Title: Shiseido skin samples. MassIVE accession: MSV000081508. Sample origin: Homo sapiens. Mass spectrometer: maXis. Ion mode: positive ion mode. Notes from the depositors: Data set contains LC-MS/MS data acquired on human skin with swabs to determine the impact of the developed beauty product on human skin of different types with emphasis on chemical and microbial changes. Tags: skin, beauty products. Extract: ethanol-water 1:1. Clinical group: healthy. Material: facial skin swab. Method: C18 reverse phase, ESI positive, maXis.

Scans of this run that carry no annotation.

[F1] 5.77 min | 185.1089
85.1018  86%,
95.0843  100%,
98.9663  76%,
102.9700  50%,
125.0719  90%,
134.0114  59%,
142.9888  66%,
143.9958  65%,
166.0756  50%,
173.9676  81%

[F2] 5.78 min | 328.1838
134.1042  23%,
194.9422  21%,
195.0311  18%,
272.8868  17%,
295.0172  22%,
302.2098  33%,
306.9139  21%,
308.9042  42%,
310.1690  23%,
328.1812  100%

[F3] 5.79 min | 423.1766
277.0132  4%,
305.1790  4%,
351.1264  8%,
369.1374  16%,
386.8834  4%,
387.1541  12%,
405.1602  86%,
406.1612  14%,
407.1625  10%,
423.1727  100%

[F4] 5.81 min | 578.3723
117.0941  100%,
223.9360  74%,
238.1480  65%,
281.8964  60%,
282.1732  56%,
289.3606  59%,
377.1834  61%,
400.8643  60%,
538.1879  58%,
576.3542  68%

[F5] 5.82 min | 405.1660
219.1488  11%,
277.0203  10%,
296.8552  10%,
316.8435  10%,
351.1285  35%,
368.8787  10%,
369.1402  17%,
387.1573  48%,
388.1631  13%,
405.1602  100%

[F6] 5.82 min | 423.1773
351.1263  11%,
369.1444  21%,
370.1422  9%,
380.3918  10%,
387.1505  18%,
388.1554  10%,
405.1609  100%,
406.1656  38%,
407.1621  10%,
421.3392  51%

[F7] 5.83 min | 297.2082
103.0760  39%,
111.0782  39%,
234.9219  28%,
256.1534  37%,
265.2049  15%,
278.8984  46%,
279.1945  27%,
289.2716  13%,
295.1956  61%,
297.2101  100%

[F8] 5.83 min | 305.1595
98.9778  5%,
119.0858  7%,
234.1120  10%,
241.0691  6%,
243.8640  8%,
261.8789  7%,
264.8974  9%,
303.1465  6%,
303.1832  8%,
305.1574  100%

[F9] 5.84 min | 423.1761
222.9728  12%,
307.2641  42%,
351.1265  18%,
363.3307  16%,
369.1340  19%,
370.1439  19%,
405.1601  100%,
406.1691  14%,
421.3401  48%,
423.1739  82%

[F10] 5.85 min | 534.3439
127.1279  45%,
147.1006  50%,
216.1378  52%,
235.1027  44%,
336.3289  45%,
438.3473  44%,
444.5413  47%,
531.3170  54%,
531.8419  100%,
532.8289  46%

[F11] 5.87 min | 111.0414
79.0094  42%,
87.0038  61%,
88.0249  88%,
90.9550  25%,
97.0318  100%,
111.0409  71%

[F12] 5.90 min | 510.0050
103.0756  77%,
122.0119  69%,
394.8238  100%,
431.2682  65%,
456.7068  74%,
462.9962  70%,
466.3362  66%,
507.4901  99%,
507.8170  63%,
508.3116  83%

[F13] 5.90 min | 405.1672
190.9606  100%,
241.9395  85%,
255.9762  72%,
336.8856  71%,
339.8572  56%,
351.1201  67%,
371.8755  53%,
387.1524  63%,
387.2020  57%,
389.1610  54%

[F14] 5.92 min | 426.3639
185.9041  33%,
233.1876  25%,
307.2675  100%,
340.8930  38%,
351.1255  44%,
370.3681  28%,
405.1596  44%,
419.9253  28%,
424.1849  43%,
424.2447  27%

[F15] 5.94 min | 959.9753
262.1227  10%,
409.3499  12%,
705.6455  20%,
708.1924  10%,
714.6780  13%,
848.4989  11%,
932.6338  11%,
957.4624  11%,
957.6243  100%,
959.9631  78%

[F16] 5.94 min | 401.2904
133.0848  12%,
183.1767  13%,
244.1875  17%,
296.3000  35%,
299.1399  12%,
326.1851  19%,
357.8517  18%,
379.0182  15%,
399.2279  12%,
401.2913  100%

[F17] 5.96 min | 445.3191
221.0865  57%,
264.9196  73%,
274.7358  64%,
296.8415  51%,
361.8575  69%,
374.8104  71%,
392.8209  73%,
405.1632  89%,
410.8214  100%,
429.8251  53%

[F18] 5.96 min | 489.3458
81.0300  13%,
239.7244  13%,
382.3600  11%,
434.2767  12%,
445.2522  10%,
453.3449  13%,
468.8232  14%,
472.7979  20%,
487.0895  16%,
489.3425  100%

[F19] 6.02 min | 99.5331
79.0221  15%,
87.0031  13%,
88.0247  100%,
91.0242  3%,
97.0285  52%

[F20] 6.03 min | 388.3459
114.0942  9%,
132.1016  39%,
283.2647  32%,
284.2821  8%,
292.9038  8%,
350.8700  12%,
352.8684  18%,
368.8702  8%,
368.8919  11%,
388.3423  100%

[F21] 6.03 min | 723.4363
133.0847  6%,
177.1125  5%,
277.0973  7%,
633.5919  5%,
661.8873  5%,
720.4413  10%,
720.6981  4%,
720.7622  4%,
721.4424  8%,
723.4284  100%

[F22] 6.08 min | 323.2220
189.0394  58%,
217.9012  85%,
221.0928  88%,
233.0729  40%,
266.0977  52%,
275.0786  44%,
292.9018  89%,
296.9012  55%,
300.9157  100%,
302.9117  67%

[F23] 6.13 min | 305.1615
147.1160  6%,
176.0669  10%,
198.8701  6%,
263.0761  5%,
280.9406  4%,
302.0864  3%,
303.1916  6%,
305.1575  100%

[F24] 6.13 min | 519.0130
159.1186  24%,
210.1466  19%,
340.9049  20%,
452.8317  22%,
498.4932  57%,
507.5000  43%,
508.0078  34%,
512.5970  21%,
516.4023  100%,
517.4109  77%

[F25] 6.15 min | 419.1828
106.0778  7%,
222.9748  8%,
240.9840  7%,
273.8915  7%,
322.1711  8%,
365.1400  9%,
383.1526  29%,
401.1723  14%,
417.1525  13%,
419.1780  100%

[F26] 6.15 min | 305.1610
159.1153  13%,
210.9640  8%,
215.0615  9%,
220.0815  6%,
263.0790  7%,
270.9110  8%,
279.8918  9%,
291.8497  12%,
303.1431  8%,
305.1590  100%

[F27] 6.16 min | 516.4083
103.0742  16%,
201.0823  12%,
218.0978  14%,
374.8162  14%,
411.1698  14%,
456.3937  19%,
461.0509  14%,
466.4997  14%,
507.5122  30%,
516.4080  100%

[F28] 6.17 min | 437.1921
240.9835  6%,
277.0056  7%,
365.1495  17%,
383.1543  16%,
401.1684  19%,
415.0008  7%,
419.1775  81%,
420.1847  13%,
421.1801  9%,
437.1890  100%

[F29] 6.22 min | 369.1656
136.9235  35%,
157.9163  19%,
162.0595  19%,
208.9637  24%,
237.8629  19%,
321.1161  20%,
327.1980  18%,
340.8502  26%,
350.8523  18%,
369.1643  100%

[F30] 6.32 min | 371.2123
161.1347  13%,
189.0427  7%,
189.0746  9%,
211.0932  16%,
219.0587  10%,
233.1032  13%,
242.1103  9%,
263.0803  11%,
283.2669  13%,
371.2100  100%

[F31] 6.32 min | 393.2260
138.0424  8%,
214.9653  9%,
232.9629  14%,
264.1172  10%,
282.0976  8%,
319.8483  8%,
351.1288  12%,
371.2056  11%,
391.2351  11%,
393.2203  100%

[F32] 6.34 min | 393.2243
196.9401  12%,
211.0955  12%,
232.9631  14%,
233.0693  12%,
237.0651  9%,
251.0820  7%,
255.1263  17%,
303.2338  8%,
307.1099  9%,
393.2227  100%

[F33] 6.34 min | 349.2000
189.0753  75%,
211.0987  47%,
220.0960  100%,
228.1035  32%,
235.0889  33%,
253.2103  46%,
263.2252  39%,
272.2591  34%,
303.2386  63%,
330.4005  40%

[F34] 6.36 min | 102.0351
84.9574  24%,
88.0238  100%,
91.0254  3%,
97.0341  20%,
100.0354  20%

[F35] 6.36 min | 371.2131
161.1302  7%,
189.0752  7%,
211.0950  7%,
242.1149  18%,
263.0817  14%,
263.1710  6%,
303.2354  7%,
351.1284  8%,
352.1463  7%,
371.2092  100%

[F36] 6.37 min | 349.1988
145.1029  56%,
161.1288  61%,
219.0574  100%,
261.9216  61%,
270.9135  61%,
284.8593  58%,
303.3686  73%,
320.8968  84%,
332.8776  56%,
347.1730  64%

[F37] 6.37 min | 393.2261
167.0623  10%,
203.1867  10%,
219.0502  11%,
255.1134  19%,
263.0873  14%,
264.1198  17%,
307.1090  15%,
349.6945  10%,
383.2276  16%,
393.2223  100%

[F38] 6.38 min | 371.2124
149.0945  24%,
211.0863  56%,
234.0845  25%,
242.1098  100%,
263.0855  24%,
307.1077  27%,
308.9224  33%,
349.2004  25%,
351.1334  40%,
369.2246  39%

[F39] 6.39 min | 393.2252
121.1009  7%,
201.0461  7%,
207.0459  7%,
211.0901  14%,
233.1082  9%,
255.1152  11%,
263.8797  7%,
264.1165  7%,
307.1012  7%,
393.2233  100%

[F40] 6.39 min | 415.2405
175.1508  16%,
189.0423  14%,
189.0911  14%,
233.1081  15%,
255.1152  14%,
277.1294  20%,
286.1332  15%,
389.8514  12%,
413.2544  19%,
415.2346  100%

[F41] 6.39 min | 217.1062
167.0204  8%,
199.9803  13%,
217.1042  100%

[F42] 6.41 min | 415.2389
189.0460  13%,
189.0762  11%,
243.0895  12%,
255.2267  18%,
263.0854  16%,
283.2628  16%,
303.2370  11%,
307.1053  12%,
413.2540  18%,
415.2341  100%

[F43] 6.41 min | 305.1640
127.1512  65%,
154.0551  42%,
176.0690  100%,
198.0760  41%,
240.0415  51%,
245.0774  48%,
250.9344  63%,
263.0817  51%,
265.0741  49%,
284.1536  46%

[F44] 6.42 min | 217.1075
177.0623  72%,
181.0000  17%,
186.1085  100%,
195.1198  72%,
196.0047  63%,
196.9420  73%,
199.1145  73%,
199.9194  73%,
200.9501  47%

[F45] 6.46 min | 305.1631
95.0828  100%,
137.1367  39%,
202.9895  73%,
229.2094  97%,
232.8375  20%,
245.0672  50%,
286.2469  84%,
287.0800  100%,
288.8841  56%,
301.1604  47%

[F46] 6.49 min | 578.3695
111.1250  29%,
207.0559  42%,
433.7919  28%,
436.8200  31%,
456.7816  35%,
514.3097  40%,
544.1228  36%,
575.3549  43%,
575.4172  100%,
576.4203  28%

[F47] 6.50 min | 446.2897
133.0870  9%,
208.9619  3%,
265.1615  3%,
411.8293  3%,
435.7947  3%,
443.2711  4%,
443.7819  21%,
444.2743  8%,
444.7753  5%,
446.2852  100%

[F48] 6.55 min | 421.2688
89.0605  7%,
133.0874  9%,
251.0782  5%,
277.1016  5%,
337.6755  5%,
397.2001  6%,
397.7115  5%,
399.7450  5%,
419.2535  4%,
421.2641  100%

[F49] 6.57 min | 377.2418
161.0634  2%,
189.0411  3%,
233.0684  4%,
251.0857  5%,
277.0948  7%,
355.2209  8%,
365.1425  2%,
366.8885  3%,
375.2209  3%,
377.2382  100%

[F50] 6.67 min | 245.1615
139.0517  38%,
158.0779  13%,
161.0634  42%,
170.0703  18%,
185.0343  15%,
189.0478  17%,
193.1155  13%,
211.1262  15%,
223.1465  37%,
245.1584  100%

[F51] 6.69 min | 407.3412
89.0619  27%,
107.0825  28%,
214.9241  34%,
224.9286  29%,
232.9318  26%,
245.1659  29%,
281.2437  26%,
363.0619  30%,
401.1896  28%,
407.3430  100%

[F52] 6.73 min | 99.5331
79.0191  52%,
80.9911  11%,
88.0245  67%,
91.0276  12%,
97.0304  100%

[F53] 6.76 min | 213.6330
112.9965  36%,
121.1075  50%,
122.1036  37%,
130.9986  45%,
133.1065  47%,
149.0190  42%,
175.9345  55%,
189.0758  55%,
193.1699  64%,
211.1281  100%

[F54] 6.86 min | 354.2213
131.0361  22%,
167.0676  30%,
173.0520  21%,
203.1393  20%,
219.0521  29%,
233.1122  23%,
235.0984  34%,
242.1072  20%,
308.9186  22%,
354.2187  100%

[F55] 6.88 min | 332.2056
98.9796  16%,
134.9988  21%,
213.0836  16%,
220.0943  34%,
245.1270  21%,
283.2576  26%,
304.0713  19%,
308.9070  17%,
323.7345  20%,
332.2075  100%

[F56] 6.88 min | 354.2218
154.0612  21%,
182.0726  31%,
207.0778  18%,
235.1071  22%,
247.0855  21%,
263.2453  18%,
269.2482  38%,
283.2677  16%,
308.9057  32%,
354.2180  100%

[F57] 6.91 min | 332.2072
117.0772  11%,
207.0540  18%,
213.0896  31%,
219.0659  14%,
249.0772  13%,
255.2301  12%,
267.8731  11%,
283.2570  19%,
301.9068  12%,
332.2053  100%

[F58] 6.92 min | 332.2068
182.0720  80%,
214.9231  59%,
255.2339  61%,
257.1555  71%,
277.0923  60%,
281.0871  54%,
283.2663  100%,
284.2710  54%,
313.2739  52%,
321.6717  61%

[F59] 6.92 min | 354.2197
121.1079  12%,
154.0563  13%,
182.0722  12%,
196.0816  14%,
243.0889  17%,
277.0959  20%,
283.2637  12%,
300.9780  11%,
335.3048  12%,
354.2222  100%

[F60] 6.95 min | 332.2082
160.0632  14%,
182.0688  12%,
211.0923  13%,
213.0916  26%,
267.1647  12%,
301.1802  12%,
303.1842  27%,
317.2059  10%,
321.9498  12%,
332.2055  100%
